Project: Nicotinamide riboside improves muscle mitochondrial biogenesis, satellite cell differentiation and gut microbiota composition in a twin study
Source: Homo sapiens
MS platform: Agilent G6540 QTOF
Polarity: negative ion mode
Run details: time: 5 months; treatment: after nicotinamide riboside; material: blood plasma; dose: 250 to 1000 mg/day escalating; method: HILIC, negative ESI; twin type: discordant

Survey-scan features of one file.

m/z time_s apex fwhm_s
378.992 376 8.6e2 23
716.998 376 8.4e2 18
530.997 376 8.2e2 5
434.997 377 1.0e3 16
622.999 377 8.9e2 29
734.999 377 8.2e2 35
418.991 378 9.1e2 10
470.997 378 9.1e2 26
524.992 378 9.0e2 9
316.994 378 9.0e2 17
342.992 378 8.8e2 15
576.997 378 8.8e2 12
663.005 378 8.6e2 18
322.994 378 8.4e2 4
324.993 378 1.2e3 28
532.994 378 9.0e2 6
498.999 378 8.7e2 10
603.003 378 8.4e2 10
187.942 379 1.2e3 18
490.995 379 9.7e2 48
680.998 379 8.7e2 39
502.997 379 8.2e2 8
447.002 379 8.2e2 3
465.000 379 8.1e2 21
418.996 379 1.1e3 45
400.995 380 1.0e3 15
292.988 380 9.7e2 34
604.998 380 9.1e2 13
346.997 380 8.4e2 5
767.000 381 8.2e2 20
534.995 381 8.4e2 19
683.008 381 8.3e2 4
376.989 382 1.2e3 61
131.046 382 9.0e2 3
302.988 382 9.6e2 4
569.009 382 9.0e2 9
1080.992 382 8.5e2 15
230.988 382 8.2e2 27
651.006 382 8.0e2 13
506.994 383 9.3e2 6
382.999 383 8.7e2 11
1405.012 384 9.8e2 7
1057.005 384 8.7e2 11
1035.013 385 1.3e3 7
374.993 385 9.6e2 23
285.000 385 8.0e2 6
711.990 386 1.0e3 10
687.006 386 1.0e3 12
1382.026 386 9.9e2 6
1057.997 386 9.7e2 10
300.005 386 9.6e2 5
587.007 386 8.0e2 8
458.994 386 9.5e2 34
332.995 386 9.5e2 6
518.989 386 8.9e2 4
512.996 386 8.1e2 15
480.995 386 8.1e2 6
555.000 387 8.8e2 41
350.993 388 9.7e2 22
388.995 388 8.3e2 11
734.981 389 1.0e3 13
769.003 389 8.8e2 15
436.994 389 9.0e2 19
194.991 390 9.5e2 5
338.994 390 9.1e2 8
394.989 390 8.5e2 17
380.997 390 8.2e2 7
254.984 390 1.3e3 6
146.045 390 1.0e3 2
465.002 390 8.9e2 4
635.001 390 8.7e2 28
370.995 390 8.2e2 37
556.993 391 8.8e2 6
710.999 391 8.8e2 17
450.996 392 1.1e3 12
268.986 392 1.3e3 17
342.997 392 9.2e2 13
522.999 392 9.0e2 17
480.988 392 8.2e2 12
456.994 393 1.0e3 53
615.001 393 8.1e2 29
410.995 393 8.1e2 34
334.996 393 9.9e2 20
452.996 393 9.5e2 12
350.990 393 9.5e2 14
559.002 393 9.2e2 7
318.983 394 1.2e3 4
514.996 394 9.3e2 52
336.992 394 8.5e2 6
383.001 395 9.0e2 6
404.996 395 8.6e2 23
619.002 395 8.5e2 34
374.989 395 1.1e3 12
306.996 395 1.0e3 15
502.999 395 9.1e2 7
236.980 395 8.4e2 10
390.999 396 1.2e3 46
532.997 396 9.1e2 20
342.005 396 8.4e2 7
424.996 396 8.2e2 36
244.987 397 1.1e3 11
518.996 397 8.7e2 11
777.006 397 8.2e2 23
374.991 397 1.0e3 24
302.989 397 9.4e2 9
406.994 398 9.6e2 76
718.999 398 9.1e2 14
631.002 398 8.2e2 14
366.988 398 1.1e3 4
316.997 398 9.5e2 5
632.998 398 8.7e2 54
564.999 398 8.7e2 49
508.996 398 8.6e2 13
342.994 398 8.1e2 12
294.984 399 1.2e3 25
440.994 399 9.6e2 30
396.992 400 9.6e2 13
400.998 400 9.2e2 9
434.993 400 9.6e2 14
382.996 400 8.4e2 18
392.990 400 8.1e2 19
540.993 401 9.2e2 7
312.993 401 9.0e2 9
801.007 401 8.2e2 6
215.068 401 9.1e2 5
505.001 401 8.3e2 10
698.997 401 8.1e2 13
412.988 402 8.7e2 7
483.000 402 8.4e2 15
795.004 402 8.2e2 26
162.983 403 1.3e3 6
420.995 403 9.0e2 39
816.999 403 8.9e2 21
648.998 403 8.7e2 112
472.998 404 1.0e3 31
436.996 404 8.8e2 11
402.993 404 8.6e2 40
454.999 404 8.3e2 12
366.983 404 8.3e2 4
691.010 404 9.2e2 4
488.995 404 8.6e2 29
240.990 404 8.4e2 7
350.995 405 1.1e3 12
300.996 406 8.9e2 8
608.996 406 8.2e2 6
492.992 406 8.0e2 10
314.991 406 1.0e3 45
357.001 406 1.0e3 6
498.997 406 8.6e2 9
478.996 407 9.2e2 48
338.997 408 9.9e2 13
416.998 408 8.5e2 24
732.995 408 8.1e2 7
356.995 409 1.1e3 34
605.001 409 8.0e2 23
550.997 409 1.0e3 20
538.995 409 9.5e2 15
462.999 409 9.4e2 13
505.001 409 9.1e2 21
398.996 409 8.7e2 15
318.989 410 1.0e3 13
384.993 410 9.9e2 31
480.997 411 1.0e3 18
540.995 411 9.5e2 8
302.991 411 9.0e2 15
689.009 411 8.2e2 15
338.989 411 8.2e2 9
380.993 411 8.4e2 31
362.996 411 8.4e2 9
470.998 412 8.6e2 14
400.992 412 1.2e3 7
374.993 412 1.1e3 13
618.998 412 9.1e2 13
592.996 412 8.4e2 3
318.983 413 9.1e2 4
452.995 414 9.1e2 17
468.995 414 9.0e2 5
741.005 414 8.3e2 26
582.997 415 8.7e2 4
466.997 415 8.0e2 10
593.004 415 8.2e2 6
679.003 416 9.1e2 17
436.996 416 8.8e2 7
552.993 416 8.3e2 21
499.000 416 8.1e2 32
532.998 417 9.0e2 6
340.995 417 8.7e2 6
388.994 417 8.5e2 13
454.998 417 8.8e2 15
596.999 417 8.6e2 21
268.056 417 8.3e2 3
320.998 417 8.2e2 7
294.987 418 9.9e2 15
362.990 418 9.5e2 4
453.001 418 8.3e2 3
318.985 419 1.1e3 5
555.000 419 9.8e2 19
550.993 419 1.0e3 9
562.999 419 8.2e2 11
458.992 420 1.1e3 20
707.008 420 8.9e2 6
637.002 420 1.0e3 30
336.991 420 8.3e2 27
334.995 421 1.0e3 24
426.989 421 9.2e2 26
458.998 421 8.8e2 6
524.999 421 8.7e2 9
274.992 422 8.8e2 18
308.998 422 1.2e3 29
470.990 422 8.8e2 3
606.999 422 8.5e2 10
587.003 422 8.3e2 25
346.995 423 8.6e2 28
746.998 423 8.5e2 3
421.000 423 8.5e2 4
408.993 425 1.2e3 72
268.987 425 1.2e3 51
548.997 425 8.7e2 27
416.998 426 1.2e3 18
432.997 426 9.7e2 46
258.999 426 9.3e2 18
248.963 426 8.2e2 9
436.995 426 8.6e2 6
450.993 426 8.5e2 16
300.993 427 1.1e3 68
368.990 427 1.0e3 23
550.998 428 9.2e2 13
651.000 428 8.8e2 17
544.999 428 8.8e2 28
338.991 428 8.7e2 17
420.994 428 8.0e2 9
358.998 428 1.1e3 12
422.997 428 9.8e2 15
584.997 428 8.5e2 15
488.995 428 8.2e2 9
394.992 429 9.5e2 7
468.993 430 9.0e2 39
765.004 430 8.4e2 26
318.987 430 1.0e3 10
503.000 430 8.9e2 15
226.994 430 8.3e2 16
487.001 430 8.3e2 10
370.995 430 8.1e2 10
484.999 431 8.3e2 7
500.995 431 9.5e2 13
701.003 431 8.1e2 28
396.994 432 1.0e3 28
388.994 432 8.4e2 16
743.001 432 8.1e2 26
342.991 433 8.1e2 13
384.996 434 1.1e3 4
456.991 434 9.5e2 12
680.999 434 9.0e2 13
472.999 434 8.0e2 9
739.003 434 8.3e2 9
538.998 436 8.2e2 17
464.999 436 1.1e3 22
440.997 436 1.0e3 31
624.999 437 8.3e2 29
535.003 437 8.3e2 5
609.005 437 8.8e2 8
449.000 437 8.3e2 9
619.006 437 8.3e2 7
336.994 438 1.0e3 5
506.997 438 8.9e2 12
540.995 438 8.1e2 23
536.995 438 8.1e2 5
348.994 439 8.3e2 13
504.993 439 1.2e3 4
470.994 440 8.3e2 18
608.997 441 8.8e2 12
350.996 441 1.0e3 15
346.996 441 9.7e2 9
454.993 441 8.5e2 10
603.004 441 8.3e2 5
500.999 441 8.1e2 20
391.000 442 9.6e2 7
647.003 442 9.0e2 15
430.994 442 8.2e2 17
244.988 443 1.2e3 46
334.996 443 1.1e3 10
573.001 443 9.8e2 7
292.990 443 8.8e2 9
669.004 443 8.3e2 7
240.991 443 8.1e2 10
376.992 443 8.1e2 12
596.995 444 9.3e2 6
398.998 444 8.3e2 17
296.996 444 8.1e2 12
344.989 444 8.4e2 13
418.998 445 8.8e2 5
316.986 445 9.0e2 6
502.988 445 8.8e2 6
483.000 446 9.8e2 6
467.000 446 9.4e2 13
636.996 446 9.0e2 17
695.002 446 8.5e2 9
540.995 447 9.6e2 6
426.986 447 9.1e2 10
422.992 447 8.8e2 5
314.992 447 8.7e2 26
533.000 449 1.0e3 17
358.995 449 9.3e2 10
482.994 449 8.5e2 23
386.991 449 8.4e2 12
388.997 449 8.2e2 14
423.000 450 8.1e2 16
544.993 450 8.1e2 9
352.996 451 1.1e3 7
259.000 451 9.7e2 5
286.993 451 9.4e2 8
338.995 452 9.1e2 21
424.989 452 8.6e2 10
618.997 452 8.3e2 15
354.999 452 1.1e3 15
542.998 452 8.2e2 21
272.961 453 1.1e3 4
418.998 453 1.0e3 4
444.990 453 8.8e2 7
344.985 453 1.1e3 13
294.985 453 8.4e2 4
134.866 454 9.7e2 3
472.989 454 9.2e2 6
226.994 454 9.0e2 18
422.991 455 9.5e2 5
486.993 455 8.8e2 32
160.842 456 8.8e2 5
308.997 456 8.1e2 8
599.002 457 8.3e2 18
434.994 458 8.9e2 32
372.998 458 8.0e2 15
502.996 458 1.1e3 9
348.998 459 1.2e3 4
695.006 459 1.2e3 5
436.993 459 8.9e2 9
368.989 459 1.0e3 13
703.001 460 9.5e2 16
376.988 460 8.7e2 15
607.003 460 8.2e2 4
472.994 461 1.0e3 5
458.994 461 8.9e2 24
545.000 461 8.5e2 16
643.000 461 8.1e2 16
268.988 462 9.5e2 13
564.997 463 1.1e3 26
452.995 463 9.6e2 42
667.003 463 8.5e2 28
504.991 464 1.0e3 5
341.004 464 8.8e2 6
606.995 464 8.3e2 20
259.000 465 9.7e2 6
376.993 465 9.4e2 6
572.998 465 9.0e2 32
596.997 466 8.9e2 15
456.992 466 8.2e2 23
556.998 466 8.0e2 4
356.995 467 9.1e2 10
314.992 467 1.2e3 15
426.990 467 1.1e3 18
344.994 467 1.1e3 4
505.000 468 1.0e3 15
332.998 468 8.9e2 10
476.995 468 8.3e2 21
186.104 468 8.3e2 7
416.997 468 8.2e2 31
500.995 468 8.1e2 23
604.999 469 9.7e2 40
388.998 469 9.6e2 18
522.997 469 8.6e2 11
374.988 469 1.0e3 17
340.996 469 8.5e2 9
440.998 470 1.0e3 5
396.992 470 9.2e2 20
256.987 470 8.9e2 24
252.992 470 8.4e2 8
404.997 470 8.3e2 24
538.993 471 1.0e3 23
336.993 471 8.2e2 22
300.993 472 1.1e3 32
376.989 472 9.6e2 4
506.997 472 9.5e2 13
440.994 472 9.7e2 25
396.997 472 9.0e2 15
488.996 472 8.9e2 45
356.995 472 8.8e2 8
582.994 472 8.7e2 18
280.986 472 8.4e2 18
322.992 472 8.4e2 26
262.994 472 8.2e2 9
308.999 473 9.5e2 24
420.994 473 8.9e2 8
662.995 473 8.8e2 12
400.993 474 1.0e3 18
390.998 474 1.1e3 42
408.996 474 1.0e3 12
324.993 474 9.2e2 33
484.995 474 8.5e2 23
278.993 475 9.5e2 9
448.999 475 8.1e2 23
384.997 477 9.5e2 7
